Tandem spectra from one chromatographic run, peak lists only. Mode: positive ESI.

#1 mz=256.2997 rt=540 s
over 50%: 256.2995 | 5 to 20%: 144.1746 | up to 5%: 145.1781 186.2215

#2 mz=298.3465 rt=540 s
over 50%: 298.3463 | 20 to 50%: 186.2215 | up to 5%: 102.1280 123.0919 184.2052 187.2248 214.2524

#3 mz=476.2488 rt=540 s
over 50%: 155.0703 200.2372 251.0466 307.1090 363.1714 | 20 to 50%: 201.2408 364.1751 433.2060 | 5 to 20%: 90.9780 173.0810 217.1102 252.0500 308.1176 434.2111

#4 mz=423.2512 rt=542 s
over 50%: 173.0107 174.9902 177.0080 189.0056 359.2090 377.2193 | 20 to 50%: 116.9720 158.9950 187.0289 191.0038 203.0212 341.1982 360.2122 361.2041

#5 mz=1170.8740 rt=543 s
over 50%: 255.2316 309.2784 | 20 to 50%: 103.0769 256.2349 310.2819 | 5 to 20%: 89.0611 255.2076 | up to 5%: 81.0713 95.0871 133.0873 147.1037 255.1946 281.2515 283.2679

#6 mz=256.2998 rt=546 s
over 50%: 256.2995 | 5 to 20%: 144.1746 | up to 5%: 145.1781 186.2217

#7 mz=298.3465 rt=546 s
over 50%: 298.3463 | 20 to 50%: 186.2215 | up to 5%: 102.1280 123.0918 187.2249

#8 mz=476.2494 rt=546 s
over 50%: 155.0702 200.2371 251.0508 363.1713 433.2060 | 20 to 50%: 173.0809 201.2406 307.1090 364.1754 434.2100 | 5 to 20%: 90.9780 217.1081 252.0536 308.1167

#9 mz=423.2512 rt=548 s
over 50%: 173.0108 174.9901 177.0080 189.0056 359.2089 377.2195 | 20 to 50%: 116.9721 158.9951 176.9879 187.0291 191.0037 203.0210 341.1978 361.2052

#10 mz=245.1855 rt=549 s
over 50%: 114.0916 124.0870 245.1857 | 20 to 50%: 158.1174 198.2215 | 5 to 20%: 115.0949 118.9675 128.1432 199.2250 235.8953 | up to 5%: 83.0860 212.8792 230.8897 240.8744

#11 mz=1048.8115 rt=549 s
over 50%: 309.2783 | 20 to 50%: 103.0757 310.2818 | up to 5%: 81.0706 83.0868 89.0603 95.0860 147.1032

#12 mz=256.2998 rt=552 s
over 50%: 256.2995 | 5 to 20%: 144.1746 | up to 5%: 145.1780 186.2216

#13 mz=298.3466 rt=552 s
over 50%: 298.3464 | 20 to 50%: 186.2215 | up to 5%: 102.1280 187.2248 214.2524

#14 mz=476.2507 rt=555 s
over 50%: 155.0702 200.2372 433.2069 | 20 to 50%: 201.2404 434.2110 | 5 to 20%: 90.9779 111.0453 173.0810 217.1101 251.0503 307.1133 347.1819 363.1766 389.1876

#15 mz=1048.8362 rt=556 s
over 50%: 309.2784 | 20 to 50%: 103.0757 310.2814 | up to 5%: 83.0860 89.0603 97.1016 147.1014 353.3052

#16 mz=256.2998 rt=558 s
over 50%: 256.2995 | 5 to 20%: 144.1746 | up to 5%: 145.1780 186.2217

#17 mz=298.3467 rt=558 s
over 50%: 298.3464 | 20 to 50%: 186.2215 | up to 5%: 102.1281 187.2248

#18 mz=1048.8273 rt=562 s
over 50%: 309.2783 | 20 to 50%: 310.2818 | 5 to 20%: 103.0756 | up to 5%: 89.0603 95.0861 147.1033

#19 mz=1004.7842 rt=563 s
over 50%: 309.2782 | 20 to 50%: 103.0756 310.2816 | up to 5%: 83.0861 89.0603 95.0859 147.1033 270.3153

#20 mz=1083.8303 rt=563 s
over 50%: 255.2314 309.2782 | 20 to 50%: 103.0756 256.2349 310.2817 | 5 to 20%: 89.0602 95.0869 147.1011 255.2068 283.2627 | up to 5%: 83.0869 255.1937 281.2517 309.2458

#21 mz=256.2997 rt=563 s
over 50%: 256.2993 | 5 to 20%: 144.1745 | up to 5%: 145.1780 186.2216

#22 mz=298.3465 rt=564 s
over 50%: 298.3463 | 20 to 50%: 186.2214 | up to 5%: 102.1280 187.2247 214.2523

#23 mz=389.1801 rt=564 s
over 50%: 149.0233 155.0701 | 20 to 50%: 173.0807 389.1798 | 5 to 20%: 83.0498 111.0443 127.0755 129.0546 156.0758 167.0336 217.1068 345.1390 | up to 5%: 113.0610 184.8913

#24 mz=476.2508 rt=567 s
over 50%: 155.0702 200.2371 433.2066 | 20 to 50%: 173.0833 201.2406 | 5 to 20%: 111.0457 156.0749 217.1104 389.1880 434.2101 | up to 5%: 130.1606

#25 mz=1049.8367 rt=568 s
over 50%: 309.2783 | 20 to 50%: 103.0757 310.2816 | 5 to 20%: 147.1035 311.2890 | up to 5%: 83.0862 89.0611 95.0862

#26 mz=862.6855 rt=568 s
over 50%: 200.2369 | 5 to 20%: 103.0756 201.2403

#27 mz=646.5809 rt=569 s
over 50%: 269.2470 309.2779 | 20 to 50%: 89.0609 270.2509 310.2814 | 5 to 20%: 81.0711 83.0867 95.0869 103.0768 109.1024 133.0873 200.2402 281.2505 297.2807

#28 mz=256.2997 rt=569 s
over 50%: 256.2993 | 5 to 20%: 144.1745 | up to 5%: 145.1779 186.2216

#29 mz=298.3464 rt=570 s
over 50%: 298.3462 | 20 to 50%: 186.2214 | up to 5%: 102.1280 187.2247 214.2525

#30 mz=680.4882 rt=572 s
over 50%: 439.2027 495.2652 551.3275 | 20 to 50%: 383.1402 440.2061 496.2687 607.3912 608.3923 663.4512 | 5 to 20%: 103.0756 309.2779 327.0771 552.3319 664.4549

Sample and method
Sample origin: Homo sapiens
Mass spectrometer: Q Exactive
Study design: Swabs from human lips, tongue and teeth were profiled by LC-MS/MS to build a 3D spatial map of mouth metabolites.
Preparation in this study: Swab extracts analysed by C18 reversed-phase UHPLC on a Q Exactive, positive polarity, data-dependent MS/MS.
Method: C18 RP-UHPLC, Q Exactive, positive mode
Material: mouth swab
Project: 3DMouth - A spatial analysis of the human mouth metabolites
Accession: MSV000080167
